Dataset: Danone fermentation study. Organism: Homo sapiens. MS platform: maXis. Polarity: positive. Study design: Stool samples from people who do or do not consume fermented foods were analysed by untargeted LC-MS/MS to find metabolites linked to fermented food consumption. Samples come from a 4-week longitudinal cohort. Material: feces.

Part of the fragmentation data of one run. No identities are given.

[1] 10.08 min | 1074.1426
{"msms": [[663.1735, 24], [918.9846, 20], [965.0369, 22], [988.5717, 48], [988.6609, 157], [989.1633, 184], [989.6895, 999], [990.1938, 938], [990.5726, 53], [990.6890, 635], [990.8865, 39], [991.1939, 365], [991.2852, 24], [991.5529, 45], [991.6204, 20], [991.7045, 130], [991.8601, 22], [996.6969, 20], [996.9717, 26], [997.6743, 22], [1051.1678, 38], [1070.4551, 21]]}

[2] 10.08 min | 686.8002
{"msms": [[115.0743, 123], [117.0904, 103], [331.1037, 92], [337.1128, 154], [351.0474, 101], [367.1335, 97], [371.2404, 97], [438.2914, 125], [466.3185, 110], [666.7776, 99], [667.0955, 92], [667.4061, 161], [667.4612, 618], [667.7878, 999], [668.1295, 522], [668.4605, 141], [668.7932, 275], [679.4554, 213], [683.4799, 121], [684.4706, 169], [685.1431, 136], [686.8041, 873]]}

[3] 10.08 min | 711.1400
{"msms": [[311.8726, 65], [337.1038, 126], [365.1367, 999], [366.1371, 509], [367.1439, 96], [448.3163, 67], [473.9606, 53], [657.2750, 55], [667.7816, 61], [668.1269, 130], [668.7952, 52], [668.9911, 61], [677.9524, 61], [679.4526, 57], [698.4930, 72], [707.4968, 107], [708.4513, 62], [708.4891, 70], [708.6070, 65], [709.4919, 206], [709.5965, 91], [711.1443, 381]]}

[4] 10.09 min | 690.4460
{"msms": [[87.0462, 44], [99.0789, 43], [101.0690, 59], [175.1340, 48], [215.1537, 59], [233.1801, 46], [305.8801, 52], [337.0971, 46], [563.3641, 43], [667.4541, 853], [667.7881, 999], [668.0641, 46], [668.1244, 533], [668.4658, 148], [686.4562, 71], [686.8035, 543], [687.1384, 660], [687.2571, 60], [687.4708, 397], [687.7980, 65], [688.5235, 46], [690.4551, 103]]}

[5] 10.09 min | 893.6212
{"msms": [[81.0317, 64], [117.0880, 70], [157.1217, 78], [158.1247, 79], [166.1315, 66], [177.1143, 61], [235.1574, 58], [337.1115, 60], [423.8658, 55], [439.2891, 55], [667.4553, 88], [667.8029, 52], [668.1207, 84], [795.5438, 54], [802.5670, 61], [841.5668, 75], [854.6103, 54], [890.6740, 58], [891.1450, 160], [891.6418, 318], [892.1165, 106], [893.6229, 999]]}

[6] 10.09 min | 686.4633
{"msms": [[99.0812, 77], [117.0884, 79], [233.1724, 71], [244.1632, 99], [273.6980, 66], [286.8652, 75], [287.1770, 83], [331.2148, 71], [409.2710, 74], [438.2975, 89], [561.3622, 81], [619.3981, 70], [667.4569, 461], [667.7924, 481], [668.1257, 360], [668.4450, 120], [677.4478, 102], [683.4531, 102], [684.4509, 94], [684.4908, 82], [684.9355, 68], [686.4622, 999]]}

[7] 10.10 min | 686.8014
{"msms": [[87.0450, 82], [101.0699, 64], [117.0883, 117], [157.0997, 70], [186.1235, 72], [206.1384, 67], [233.1741, 80], [247.8335, 67], [267.1680, 83], [325.2201, 60], [337.1024, 56], [363.2422, 55], [389.2495, 60], [667.4534, 409], [667.7889, 519], [668.1189, 434], [668.4625, 95], [679.4617, 84], [683.4618, 55], [684.4648, 116], [685.1459, 88], [686.7989, 999]]}

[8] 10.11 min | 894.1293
{"msms": [[81.0357, 53], [87.0431, 58], [115.0703, 46], [312.3604, 61], [337.0995, 72], [394.9915, 52], [445.2817, 51], [612.4078, 45], [729.4954, 47], [783.8633, 45], [814.5497, 62], [836.9745, 49], [841.5590, 72], [841.8531, 46], [841.9147, 92], [842.2646, 45], [873.0770, 52], [890.3655, 45], [890.6602, 59], [891.1467, 80], [891.6337, 161], [894.1172, 999]]}

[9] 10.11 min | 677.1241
{"msms": [[115.0742, 53], [186.1244, 29], [206.1387, 21], [337.1023, 748], [338.1059, 99], [365.1340, 999], [365.2343, 20], [366.1344, 235], [437.2744, 37], [607.3852, 20], [621.4139, 25], [667.6018, 20], [673.4351, 29], [675.4655, 61], [677.1216, 135]]}

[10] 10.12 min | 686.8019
{"msms": [[99.0822, 91], [117.0940, 41], [175.1310, 41], [197.1156, 42], [247.8316, 55], [287.1944, 59], [302.2149, 44], [409.2761, 58], [437.2874, 42], [437.7792, 40], [447.2873, 47], [505.3302, 53], [603.4109, 59], [667.4571, 258], [667.7856, 139], [668.1250, 116], [668.4855, 47], [683.4308, 42], [683.4475, 51], [684.4773, 111], [685.1497, 78], [686.8013, 999]]}

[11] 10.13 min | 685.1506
{"msms": [[87.0436, 827], [117.0913, 422], [175.1340, 422], [247.1657, 531], [286.1886, 453], [305.8747, 554], [306.2031, 648], [331.2108, 578], [365.1340, 515], [366.1377, 757], [371.2495, 414], [445.2778, 430], [447.2907, 640], [496.3298, 468], [583.3920, 671], [667.1555, 539], [667.4524, 999], [667.7970, 835], [668.1185, 437], [668.4693, 632], [679.4589, 624], [685.1424, 445]]}

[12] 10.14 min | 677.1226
{"msms": [[87.0441, 21], [117.0896, 39], [176.1333, 23], [247.1538, 23], [267.1763, 38], [337.1057, 412], [338.1092, 52], [365.0672, 21], [365.1369, 999], [366.1393, 171], [387.2331, 30], [437.2719, 26], [631.3951, 24], [661.4518, 41], [673.4485, 29], [674.1151, 21], [675.1288, 41], [675.4522, 51], [677.1237, 170]]}

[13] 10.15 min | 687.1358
{"msms": [[81.0314, 62], [101.0961, 37], [117.0904, 60], [175.1372, 39], [214.1445, 40], [247.8310, 47], [305.2034, 41], [380.2454, 40], [389.2449, 51], [438.2888, 47], [496.3322, 52], [505.3376, 51], [667.4613, 147], [667.7898, 135], [668.1211, 107], [677.4341, 37], [679.4641, 91], [684.4810, 67], [684.8127, 145], [685.1537, 52], [685.4361, 344], [687.1360, 999]]}

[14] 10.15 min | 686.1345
{"msms": [[115.0796, 44], [117.0915, 103], [175.1339, 66], [186.1245, 93], [244.1658, 90], [325.2192, 49], [387.2475, 45], [447.2915, 60], [524.3512, 63], [545.3560, 49], [563.3753, 61], [620.4150, 45], [621.4163, 55], [667.4541, 168], [667.7982, 138], [668.1363, 81], [679.4553, 68], [680.4642, 60], [683.4573, 84], [684.4520, 106], [684.4852, 88], [686.1319, 999]]}

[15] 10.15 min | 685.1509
{"msms": [[99.0818, 661], [101.0957, 562], [117.0926, 952], [175.1339, 688], [186.1244, 589], [273.1837, 629], [302.2084, 880], [305.1979, 542], [306.2016, 595], [366.1404, 569], [389.2543, 701], [438.7963, 622], [445.2739, 556], [503.3199, 641], [505.3373, 906], [562.3675, 629], [563.3704, 595], [621.4142, 549], [667.4512, 926], [667.7785, 721], [679.4630, 999], [685.1478, 986]]}

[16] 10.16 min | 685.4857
{"msms": [[81.0310, 736], [87.0443, 549], [157.1235, 999], [175.1320, 602], [186.1236, 666], [233.1770, 473], [247.8326, 894], [305.8692, 444], [343.8936, 566], [389.2551, 642], [445.2787, 526], [447.2924, 502], [466.3053, 479], [467.3149, 566], [503.3166, 894], [525.3511, 724], [667.4528, 975], [667.8044, 613], [668.1313, 450], [679.4769, 964], [679.8051, 514], [682.1210, 462]]}

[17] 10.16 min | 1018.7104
{"msms": [[87.0424, 54], [99.0838, 33], [117.0895, 30], [329.1961, 24], [337.0993, 24], [505.3394, 27], [619.4160, 29], [621.4326, 80], [622.4325, 31], [738.5084, 34], [795.5421, 32], [853.5820, 22], [990.1874, 86], [990.6845, 45], [994.6852, 33], [1014.7236, 26], [1015.2279, 99], [1015.7139, 85], [1016.0322, 27], [1016.2297, 168], [1016.7165, 124], [1018.7059, 999]]}

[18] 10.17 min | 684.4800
{"msms": [[99.0789, 368], [115.0773, 449], [117.0912, 566], [157.1237, 611], [175.1326, 866], [186.1258, 615], [215.1449, 453], [233.1758, 639], [244.1639, 598], [247.8305, 607], [267.1768, 380], [285.8502, 380], [313.1975, 469], [338.1095, 433], [365.1318, 416], [366.1363, 647], [371.2407, 501], [389.2503, 473], [438.7947, 522], [467.3080, 360], [563.3705, 675], [679.4631, 999]]}

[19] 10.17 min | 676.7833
{"msms": [[81.0292, 31], [87.0439, 44], [101.0962, 23], [115.0723, 51], [117.0926, 64], [175.1344, 27], [227.8100, 23], [315.2026, 28], [337.1053, 478], [338.1102, 67], [365.1364, 999], [366.1389, 186], [371.2366, 25], [467.2983, 35], [525.3494, 30], [561.3678, 23], [563.3770, 24], [621.4160, 23], [631.4075, 24], [673.4452, 45], [674.5444, 27], [676.7884, 292]]}

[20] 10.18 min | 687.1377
{"msms": [[81.0305, 42], [87.0434, 35], [99.0815, 32], [101.0975, 29], [117.0929, 38], [175.1341, 40], [186.1225, 44], [215.1461, 29], [233.1716, 39], [267.1805, 35], [302.2091, 30], [371.2411, 29], [389.2537, 41], [409.2692, 37], [621.4200, 42], [667.4552, 53], [667.7982, 44], [679.4694, 54], [684.8104, 33], [685.1511, 66], [685.4366, 178], [687.1383, 999]]}

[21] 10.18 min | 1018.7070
{"msms": [[99.0798, 20], [117.0895, 32], [563.3837, 23], [621.4173, 21], [622.4297, 18], [679.4506, 26], [738.4969, 19], [853.5816, 27], [989.6891, 40], [994.6991, 30], [1010.8695, 27], [1014.2690, 22], [1015.2166, 71], [1015.5925, 23], [1015.7268, 120], [1016.0093, 20], [1016.0688, 24], [1016.1439, 21], [1016.2291, 195], [1016.3693, 18], [1016.7255, 225], [1018.7086, 999]]}

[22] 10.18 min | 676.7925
{"msms": [[87.0431, 40], [115.0741, 44], [117.0898, 58], [175.1338, 58], [247.8323, 32], [302.2076, 40], [337.1056, 510], [338.1050, 69], [365.1349, 999], [366.1404, 158], [380.2419, 46], [389.2488, 38], [408.2643, 35], [409.2716, 32], [438.2918, 45], [475.2988, 31], [545.3661, 31], [631.4101, 34], [673.1108, 29], [673.4530, 61], [674.5032, 32], [676.7886, 266]]}

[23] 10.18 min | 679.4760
{"msms": [[99.0803, 49], [117.0934, 71], [157.1223, 33], [175.1356, 29], [247.8307, 46], [337.1043, 447], [338.1064, 92], [365.1362, 999], [366.1393, 242], [367.1443, 43], [387.2413, 35], [389.2550, 27], [429.2802, 41], [466.8056, 31], [661.4510, 28], [675.9538, 34], [676.7892, 361], [677.1255, 415], [677.4109, 153], [677.4553, 262], [677.7934, 94], [679.4705, 32]]}

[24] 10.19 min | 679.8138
{"msms": [[117.0900, 75], [175.1332, 85], [186.1278, 48], [227.8127, 55], [233.1767, 43], [244.1692, 57], [247.8308, 49], [313.1944, 43], [337.1048, 466], [338.1082, 120], [365.1371, 999], [366.1393, 219], [445.2812, 45], [447.2959, 46], [505.3370, 44], [631.3992, 47], [676.7939, 219], [677.1251, 375], [677.4099, 229], [677.4530, 201], [677.7899, 81], [678.1236, 40]]}

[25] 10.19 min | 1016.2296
{"msms": [[81.0321, 172], [87.0452, 224], [99.0811, 139], [371.2340, 149], [447.2914, 124], [505.3370, 185], [561.3665, 114], [621.4214, 149], [679.4644, 137], [680.4695, 114], [735.4874, 122], [793.5300, 116], [795.5607, 220], [796.5362, 224], [911.6282, 195], [912.6378, 116], [970.6811, 114], [995.1995, 120], [1012.7369, 147], [1013.2354, 135], [1014.2440, 139], [1016.2308, 999]]}

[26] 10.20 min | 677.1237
{"msms": [[81.0306, 36], [87.0451, 65], [117.0914, 50], [175.1344, 101], [247.8304, 43], [267.1829, 34], [302.2051, 36], [337.0614, 61], [337.1042, 644], [338.1076, 90], [365.1362, 999], [366.1404, 288], [408.2618, 39], [409.2621, 65], [467.3107, 56], [496.3318, 35], [503.3192, 51], [525.3603, 39], [554.3806, 72], [675.1358, 38], [675.4603, 66], [677.1226, 457]]}

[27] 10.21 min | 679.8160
{"msms": [[117.0919, 86], [175.1349, 35], [186.1234, 45], [215.1456, 68], [247.1624, 40], [247.8305, 85], [337.1047, 453], [338.1105, 75], [365.1372, 999], [366.1402, 214], [367.1461, 49], [380.2570, 52], [438.2901, 76], [447.2959, 64], [505.3327, 39], [621.4083, 40], [631.3987, 58], [676.7892, 298], [677.1200, 248], [677.4526, 297], [677.7911, 130], [678.1251, 55]]}

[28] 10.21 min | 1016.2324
{"msms": [[87.0450, 441], [117.0905, 481], [175.1186, 141], [233.1744, 139], [389.2512, 330], [417.2501, 163], [563.3773, 270], [619.4037, 146], [621.4283, 235], [679.4579, 263], [680.4632, 280], [737.4973, 270], [738.5145, 216], [795.5464, 199], [911.6562, 195], [969.6647, 195], [994.7007, 163], [995.1953, 336], [1013.2125, 233], [1013.7218, 171], [1013.7583, 188], [1016.2274, 999]]}

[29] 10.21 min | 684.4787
{"msms": [[81.0313, 703], [87.0451, 459], [99.0809, 537], [117.0914, 402], [175.1329, 520], [186.1269, 346], [247.8331, 272], [248.1628, 330], [273.1888, 350], [286.8616, 300], [305.8737, 370], [380.2515, 372], [389.2506, 633], [409.2706, 487], [438.2905, 490], [447.2907, 474], [496.3249, 308], [505.3370, 515], [563.3781, 346], [621.4197, 803], [679.4687, 999], [684.4761, 392]]}

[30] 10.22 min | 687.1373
{"msms": [[99.0808, 32], [117.0897, 48], [175.1331, 22], [186.1228, 25], [215.1474, 21], [244.1676, 27], [267.1763, 28], [305.8732, 30], [325.2172, 23], [389.2506, 24], [409.2676, 21], [447.2906, 25], [467.3063, 22], [505.3339, 29], [563.3765, 24], [621.4171, 25], [679.4651, 31], [684.8121, 34], [685.1511, 69], [685.4348, 89], [685.4827, 69], [687.1379, 999]]}

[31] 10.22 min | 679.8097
{"msms": [[81.0323, 42], [99.0800, 50], [115.0749, 42], [117.0921, 105], [175.1320, 67], [244.1653, 39], [267.1775, 58], [337.1039, 425], [338.1070, 119], [339.1112, 46], [365.1354, 999], [366.1390, 209], [409.2647, 75], [438.2856, 58], [447.2925, 59], [467.3098, 72], [554.8738, 49], [563.3806, 44], [676.7881, 165], [677.1248, 223], [677.4091, 173], [677.4509, 136]]}

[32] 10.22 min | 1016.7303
{"msms": [[87.0438, 390], [117.0907, 265], [157.1210, 106], [447.3004, 142], [505.3315, 108], [563.3805, 146], [621.4147, 183], [679.4619, 142], [680.4697, 129], [737.5093, 316], [795.5490, 209], [853.5778, 244], [854.6010, 119], [911.6258, 323], [912.6232, 115], [969.6726, 170], [994.6987, 112], [1012.7289, 122], [1013.7438, 150], [1014.2698, 131], [1015.2094, 515], [1016.7257, 999]]}

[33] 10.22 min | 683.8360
{"msms": [[87.0443, 529], [99.0805, 375], [117.0907, 999], [215.1453, 646], [244.1666, 368], [247.8302, 553], [267.1804, 361], [273.1905, 371], [305.8686, 370], [337.1067, 345], [365.1339, 621], [366.1400, 689], [389.2502, 460], [409.2673, 435], [438.2849, 490], [438.7914, 355], [447.2925, 739], [467.3045, 375], [505.3351, 529], [563.3780, 423], [621.4114, 569], [679.4636, 944]]}

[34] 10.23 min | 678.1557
{"msms": [[81.0311, 38], [99.0801, 50], [115.0753, 52], [117.0924, 55], [175.1333, 43], [215.1467, 51], [267.8513, 33], [305.8744, 36], [337.1039, 624], [338.1080, 140], [351.2311, 40], [365.1358, 999], [366.1418, 299], [367.1400, 40], [409.2651, 41], [438.2968, 51], [447.2902, 98], [505.3334, 39], [563.3782, 38], [583.4035, 42], [675.4752, 35], [676.4495, 45]]}

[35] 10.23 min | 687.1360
{"msms": [[81.0301, 21], [87.0426, 22], [99.0801, 29], [117.0907, 27], [157.1206, 21], [175.1322, 23], [186.1222, 32], [215.1458, 38], [233.1751, 22], [244.1651, 25], [247.8289, 29], [305.8711, 27], [438.2851, 21], [447.2893, 21], [496.3316, 25], [563.3760, 24], [679.4631, 35], [684.8019, 23], [685.1489, 80], [685.4346, 90], [685.4819, 67], [687.1371, 999]]}

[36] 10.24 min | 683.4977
{"msms": [[81.0304, 591], [99.0794, 476], [117.0892, 829], [233.1745, 434], [267.1797, 480], [337.1054, 766], [338.1069, 533], [365.1315, 675], [366.1391, 999], [380.2454, 487], [389.2519, 691], [409.2690, 476], [438.2904, 598], [438.7826, 463], [447.2941, 942], [467.3084, 480], [496.3331, 545], [505.3355, 788], [563.3783, 786], [621.4219, 537], [679.4645, 821], [680.4619, 480]]}

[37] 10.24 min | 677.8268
{"msms": [[81.0324, 72], [87.0437, 82], [99.0802, 82], [117.0893, 153], [244.1655, 79], [247.8279, 122], [267.1763, 85], [337.1046, 517], [338.1123, 69], [365.1345, 999], [366.1373, 216], [380.2457, 52], [389.2509, 58], [409.2663, 80], [438.2866, 100], [447.2938, 78], [467.3041, 59], [496.8317, 52], [505.3277, 82], [554.3687, 54], [563.3787, 63], [675.4615, 70]]}

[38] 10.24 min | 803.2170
{"msms": [[81.0303, 44], [87.0452, 122], [99.0830, 37], [157.1225, 64], [175.1374, 37], [200.1219, 46], [203.1321, 45], [305.2077, 40], [313.2039, 45], [554.3618, 37], [632.4188, 38], [687.4731, 40], [707.4473, 45], [784.1815, 38], [787.1902, 41], [795.5312, 44], [800.5432, 76], [800.6230, 55], [800.8859, 306], [801.2255, 247], [801.5619, 170], [803.2148, 999]]}

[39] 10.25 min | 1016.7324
{"msms": [[87.0422, 203], [99.0801, 113], [117.0920, 136], [447.2946, 176], [505.3372, 128], [563.3692, 182], [621.4290, 172], [679.4635, 311], [737.4980, 232], [738.4990, 151], [795.5523, 198], [853.5873, 146], [854.5805, 120], [911.6275, 201], [969.6569, 122], [970.6770, 100], [994.6843, 160], [995.1816, 159], [1013.7436, 117], [1014.2527, 119], [1015.2118, 641], [1016.7352, 999]]}

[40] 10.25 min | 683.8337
{"msms": [[81.0307, 538], [87.0444, 736], [99.0806, 553], [117.0900, 812], [215.1437, 538], [244.1681, 561], [247.8296, 665], [267.1779, 662], [305.8724, 558], [365.1349, 654], [366.1427, 645], [389.2507, 974], [409.2637, 799], [438.2914, 593], [447.2928, 992], [467.3096, 999], [496.3274, 741], [505.3336, 691], [563.3762, 890], [621.4142, 974], [663.4540, 583], [679.4641, 834]]}

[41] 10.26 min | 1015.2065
{"msms": [[87.0443, 824], [99.0790, 630], [117.0906, 438], [175.1320, 717], [447.2948, 301], [505.3387, 531], [563.3780, 380], [621.4152, 720], [679.4658, 331], [680.4609, 296], [737.5065, 503], [795.5497, 769], [796.5446, 372], [853.5845, 624], [854.5980, 331], [911.6270, 326], [912.6212, 304], [994.6810, 337], [995.1719, 405], [995.2116, 391], [1013.2313, 397], [1015.2125, 999]]}

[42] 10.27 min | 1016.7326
{"msms": [[87.0442, 175], [175.1319, 95], [447.3033, 102], [505.3350, 107], [563.3746, 228], [621.4210, 179], [679.4586, 103], [680.4620, 125], [737.4988, 196], [738.5060, 157], [795.5504, 249], [853.5787, 176], [854.5798, 78], [911.6183, 128], [912.6343, 80], [994.6917, 107], [995.1818, 113], [1013.7479, 126], [1014.2654, 103], [1014.7398, 102], [1015.2143, 402], [1016.7343, 999]]}

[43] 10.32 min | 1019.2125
{"msms": [[87.0443, 10], [117.0920, 11], [447.2918, 8], [563.3755, 16], [621.4178, 17], [622.4221, 9], [679.4604, 14], [680.4664, 12], [737.5078, 15], [795.5402, 14], [796.5522, 10], [853.5807, 13], [911.6326, 12], [912.6268, 8], [969.6727, 11], [1015.2076, 15], [1015.7092, 34], [1016.2354, 130], [1016.7342, 136], [1017.2337, 85], [1017.6912, 101], [1019.2137, 999]]}

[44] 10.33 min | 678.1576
{"msms": [[99.0815, 105], [117.0901, 225], [157.1186, 100], [175.1329, 214], [247.8306, 272], [267.1770, 151], [337.1043, 329], [365.1375, 999], [366.1395, 182], [380.2420, 103], [389.2540, 175], [409.2677, 212], [438.2890, 158], [439.2046, 192], [447.2929, 168], [467.3101, 160], [495.2656, 154], [496.3322, 130], [551.3285, 229], [607.3898, 166], [663.4558, 366], [664.4570, 153]]}

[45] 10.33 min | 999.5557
{"msms": [[175.1341, 23], [337.1045, 999], [338.1069, 173], [339.1111, 33], [685.4417, 184], [686.4358, 55]]}

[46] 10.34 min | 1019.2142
{"msms": [[117.0902, 10], [447.2933, 10], [505.3373, 12], [563.3725, 15], [621.4175, 14], [679.4596, 19], [680.4678, 8], [737.5032, 16], [795.5495, 19], [853.5947, 16], [854.5952, 8], [911.6249, 11], [912.6391, 9], [969.6745, 14], [970.6808, 9], [1015.2057, 14], [1015.7048, 28], [1016.2318, 123], [1016.7386, 157], [1017.2366, 99], [1017.6913, 73], [1019.2131, 999]]}

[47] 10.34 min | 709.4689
{"msms": [[247.8314, 38], [273.1877, 45], [365.1370, 969], [366.1406, 171], [468.0267, 34], [686.5652, 31], [686.8051, 762], [687.1417, 999], [687.4766, 440], [687.8073, 151], [688.1553, 108], [688.3794, 36], [705.4373, 33], [705.5021, 33], [705.8175, 208], [706.1446, 284], [706.4824, 178], [706.8181, 204], [707.1530, 64], [707.4004, 55], [707.4681, 66], [709.4781, 76]]}

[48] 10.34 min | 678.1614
{"msms": [[81.0322, 127], [186.1251, 124], [233.1747, 121], [247.8323, 122], [267.1783, 217], [337.1051, 597], [338.1090, 124], [365.1348, 999], [366.1416, 226], [380.2447, 132], [389.2554, 121], [409.2729, 192], [438.2881, 181], [439.2056, 121], [447.2980, 164], [467.3089, 211], [495.2678, 159], [496.3311, 187], [525.3589, 158], [563.3752, 137], [607.3927, 126], [663.4528, 309]]}

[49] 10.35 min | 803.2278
{"msms": [[99.0802, 49], [157.1190, 29], [203.1244, 28], [226.9502, 26], [286.8598, 30], [364.2507, 37], [438.2863, 27], [467.3082, 48], [505.3381, 32], [525.8532, 26], [554.3810, 46], [686.8026, 26], [687.1317, 36], [687.4743, 52], [799.2386, 32], [799.5191, 26], [800.2524, 34], [800.5520, 97], [800.8844, 51], [801.2386, 103], [801.5724, 135], [803.2231, 999]]}

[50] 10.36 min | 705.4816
{"msms": [[81.0292, 33], [87.0439, 37], [115.0747, 45], [117.0914, 44], [137.1106, 35], [157.1239, 33], [175.1336, 63], [214.1365, 37], [243.1641, 39], [365.0848, 44], [365.1359, 999], [366.1326, 144], [561.3564, 32], [603.4081, 33], [619.4080, 46], [686.4691, 33], [686.8050, 442], [687.1381, 402], [687.4737, 237], [687.8078, 33], [703.8367, 54], [705.4765, 528]]}

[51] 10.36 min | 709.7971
{"msms": [[355.2420, 33], [365.1363, 999], [366.1400, 192], [496.3295, 30], [619.4220, 32], [650.7917, 33], [679.9246, 30], [684.3387, 31], [686.7232, 33], [686.8009, 532], [687.1364, 685], [687.4757, 414], [687.8040, 156], [688.1204, 51], [688.4785, 31], [705.8127, 98], [706.1521, 335], [706.4819, 279], [706.8218, 191], [707.1514, 133], [707.4289, 60], [707.4868, 62]]}

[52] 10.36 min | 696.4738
{"msms": [[81.0302, 186], [87.0453, 135], [99.0803, 145], [118.0956, 113], [229.1468, 105], [243.1614, 156], [278.2517, 100], [337.1116, 221], [394.2522, 175], [466.3127, 140], [503.3040, 105], [507.0370, 116], [630.5422, 137], [691.6601, 100], [692.4756, 132], [692.7926, 361], [693.1467, 186], [693.4422, 108], [694.1220, 153], [694.4664, 167], [694.8112, 145], [696.4702, 999]]}

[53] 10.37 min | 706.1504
{"msms": [[157.1020, 34], [186.1187, 29], [227.8205, 38], [295.9341, 31], [337.1006, 38], [365.1379, 999], [366.1407, 140], [367.1502, 49], [387.2427, 57], [438.2867, 32], [466.3073, 32], [467.3011, 29], [563.3795, 33], [679.4662, 57], [686.8079, 401], [687.1407, 302], [687.4799, 148], [687.8057, 65], [702.9736, 34], [704.1475, 46], [704.4895, 84], [706.1520, 429]]}

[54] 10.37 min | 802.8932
{"msms": [[117.0902, 83], [175.1338, 61], [215.1402, 83], [233.1714, 63], [273.1785, 59], [306.2091, 61], [325.2304, 53], [344.9049, 57], [389.2488, 49], [447.2969, 47], [554.8785, 47], [563.3817, 76], [679.4587, 46], [737.5096, 58], [795.5525, 55], [799.5228, 90], [799.6065, 64], [799.9089, 88], [800.5454, 100], [800.8841, 166], [801.2371, 224], [802.8876, 999]]}

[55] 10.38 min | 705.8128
{"msms": [[81.0300, 40], [87.0424, 50], [101.0962, 38], [117.0919, 63], [157.1150, 36], [175.1287, 35], [247.8289, 37], [267.1398, 34], [305.2010, 39], [305.8747, 37], [324.8873, 38], [365.1348, 999], [366.1414, 234], [467.3132, 45], [686.8038, 302], [687.1371, 488], [687.4748, 219], [702.1642, 36], [702.5191, 42], [703.8331, 112], [704.1667, 142], [705.8122, 774]]}

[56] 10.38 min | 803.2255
{"msms": [[115.0747, 39], [117.0914, 50], [157.1205, 54], [233.1748, 37], [248.1722, 45], [385.2276, 37], [438.7844, 37], [496.3364, 53], [496.8324, 91], [525.3522, 74], [621.4211, 50], [687.1407, 43], [777.5376, 45], [784.2017, 43], [795.5474, 89], [799.6047, 48], [800.5582, 124], [800.8984, 63], [801.1811, 59], [801.2328, 181], [801.5738, 261], [803.2211, 999]]}

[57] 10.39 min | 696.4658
{"msms": [[87.0444, 104], [117.0898, 76], [157.1250, 60], [296.1953, 65], [305.8669, 99], [337.0990, 69], [447.2868, 65], [466.3073, 64], [503.3274, 68], [607.4431, 68], [612.9077, 75], [619.3916, 62], [621.4202, 69], [676.9167, 73], [679.4429, 65], [689.4727, 75], [692.8000, 150], [693.1378, 145], [693.4688, 178], [693.8032, 95], [694.4962, 140], [696.4706, 999]]}

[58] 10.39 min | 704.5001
{"msms": [[81.0307, 45], [99.0797, 89], [244.1843, 47], [247.8286, 52], [305.2043, 125], [305.8726, 58], [313.1999, 57], [315.8766, 51], [365.1368, 999], [366.1384, 235], [445.2787, 50], [505.3453, 46], [679.4515, 77], [686.7980, 280], [687.0914, 44], [687.1391, 214], [701.4630, 46], [701.8193, 71], [701.9802, 46], [702.4940, 66], [702.5953, 65], [704.4966, 119]]}

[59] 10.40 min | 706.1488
{"msms": [[99.0769, 35], [117.0891, 114], [175.1311, 33], [286.1895, 45], [305.8773, 34], [331.2246, 40], [337.1020, 33], [344.9004, 42], [365.1360, 733], [366.1406, 224], [445.2753, 36], [447.2904, 34], [619.4034, 35], [621.4225, 35], [686.8104, 385], [687.1403, 326], [687.4714, 147], [687.8104, 121], [703.8294, 146], [704.1643, 119], [704.4887, 147], [706.1496, 999]]}

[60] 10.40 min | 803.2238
{"msms": [[87.0464, 46], [117.0907, 40], [175.1278, 53], [215.1541, 31], [389.2558, 40], [409.2708, 75], [447.2903, 35], [467.3079, 60], [496.3470, 43], [496.8286, 37], [497.3360, 30], [525.3624, 34], [554.3646, 43], [554.8758, 36], [583.3831, 35], [687.1420, 51], [795.5551, 44], [800.5551, 46], [800.8911, 59], [801.2305, 135], [801.5721, 222], [803.2237, 999]]}
